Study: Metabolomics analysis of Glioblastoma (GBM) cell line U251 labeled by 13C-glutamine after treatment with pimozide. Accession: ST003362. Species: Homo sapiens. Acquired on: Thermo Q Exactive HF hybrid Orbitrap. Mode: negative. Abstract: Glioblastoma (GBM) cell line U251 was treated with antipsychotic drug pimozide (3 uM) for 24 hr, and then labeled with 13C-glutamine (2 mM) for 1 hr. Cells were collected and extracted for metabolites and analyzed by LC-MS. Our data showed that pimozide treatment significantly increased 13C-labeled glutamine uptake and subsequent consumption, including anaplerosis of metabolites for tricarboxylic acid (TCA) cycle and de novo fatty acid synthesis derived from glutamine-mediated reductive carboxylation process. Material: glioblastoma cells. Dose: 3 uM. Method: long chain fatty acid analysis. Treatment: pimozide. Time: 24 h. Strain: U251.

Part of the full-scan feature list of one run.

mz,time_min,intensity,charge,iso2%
243.088,18.02,7.1e4,-,-
365.268,18.02,1.9e5,-,-
403.307,18.02,1.7e5,1,-
529.279,18.02,1.6e5,-,-
528.464,18.02,1.2e5,1,-
715.494,18.02,1.0e5,-,-
623.453,18.02,9.3e4,-,-
273.098,18.02,7.8e4,-,-
738.509,18.02,7.4e4,-,-
793.553,18.02,7.0e4,-,-
451.415,18.02,6.9e4,-,-
287.114,18.02,6.4e4,-,-
227.093,18.02,6.2e4,-,-
485.321,18.02,6.1e4,-,-
271.119,18.02,5.8e4,-,-
345.170,18.02,5.6e4,-,-
473.282,18.02,2.6e5,1,-
196.026,18.02,2.3e5,-,-
556.478,18.02,2.1e5,1,-
367.302,18.02,2.1e5,1,-
596.336,18.02,2.1e5,1,-
748.515,18.02,2.0e5,1,-
569.451,18.02,1.9e5,1,24
215.093,18.02,1.8e5,-,-
551.469,18.02,1.7e5,-,-
337.236,18.02,1.6e5,1,-
293.176,18.02,1.6e5,1,-
766.545,18.02,1.6e5,1,-
741.512,18.02,1.5e5,-,-
245.103,18.02,1.5e5,-,-
542.435,18.02,1.3e5,1,43
740.524,18.02,1.1e5,-,-
599.454,18.02,1.1e5,1,-
273.135,18.02,1.1e5,-,-
257.103,18.02,1.0e5,-,-
558.485,18.02,9.8e4,1,26
381.338,18.02,9.3e4,-,-
259.119,18.02,8.6e4,-,-
768.562,18.02,7.8e4,-,-
315.145,18.02,7.2e4,-,-
506.459,18.02,7.1e4,-,-
229.109,18.02,7.0e4,-,-
752.547,18.02,6.9e4,1,-
299.114,18.02,6.4e4,-,-
213.077,18.02,6.4e4,-,-
289.130,18.02,6.2e4,-,-
417.322,18.02,6.1e4,-,-
257.139,18.02,6.0e4,-,-
301.130,18.02,5.9e4,-,-
329.161,18.02,5.8e4,-,-
549.464,18.03,2.1e5,1,-
570.494,18.03,5.6e4,-,-
602.464,18.03,5.5e4,-,-
596.492,18.03,1.3e5,1,-
620.452,18.04,9.0e4,-,-
389.343,18.10,2.8e5,1,-
712.296,18.11,7.0e4,-,-
771.532,18.11,8.8e4,-,-
734.537,18.12,7.6e4,1,-
655.161,18.12,2.2e5,1,45
239.060,18.12,1.1e5,-,-
762.533,18.18,2.8e5,1,17
736.494,18.20,2.5e5,1,16
786.530,18.20,6.5e4,-,-
495.442,18.21,5.7e4,-,-
641.630,18.25,1.6e5,-,-
460.310,18.25,6.2e4,-,-
637.628,18.25,6.5e4,1,-
640.627,18.26,3.4e5,-,-
654.642,18.26,2.5e5,1,-
668.658,18.26,5.7e4,-,-
580.216,18.27,1.1e5,1,-
552.464,18.29,6.4e4,1,-
758.583,18.31,3.5e5,1,11
465.305,18.31,3.3e5,1,-
383.354,18.33,1.3e5,-,-
415.359,18.37,8.6e4,1,-
596.491,18.37,1.1e5,1,-
610.508,18.37,7.4e4,1,-
523.474,18.38,6.6e4,-,-
747.532,18.40,9.6e4,1,-
513.324,18.42,8.3e4,-,-
446.377,18.42,7.6e4,-,-
554.481,18.47,8.5e4,1,-
407.315,18.49,5.7e4,-,-
385.333,18.49,2.3e5,1,-
762.516,18.50,8.3e4,1,-
425.364,18.50,3.1e5,1,5
580.341,18.53,6.5e4,-,-
465.432,18.54,3.3e5,1,-
211.001,18.54,6.3e4,-,-
778.555,18.57,1.8e5,1,19
447.346,18.60,5.9e4,1,-
433.330,18.61,8.7e4,1,-
408.349,18.61,7.2e4,1,-
731.695,18.61,7.5e4,1,-
762.511,18.65,1.1e5,1,-
792.571,18.66,8.8e4,-,-
791.567,18.69,2.5e5,-,-
773.549,18.70,7.1e4,-,-
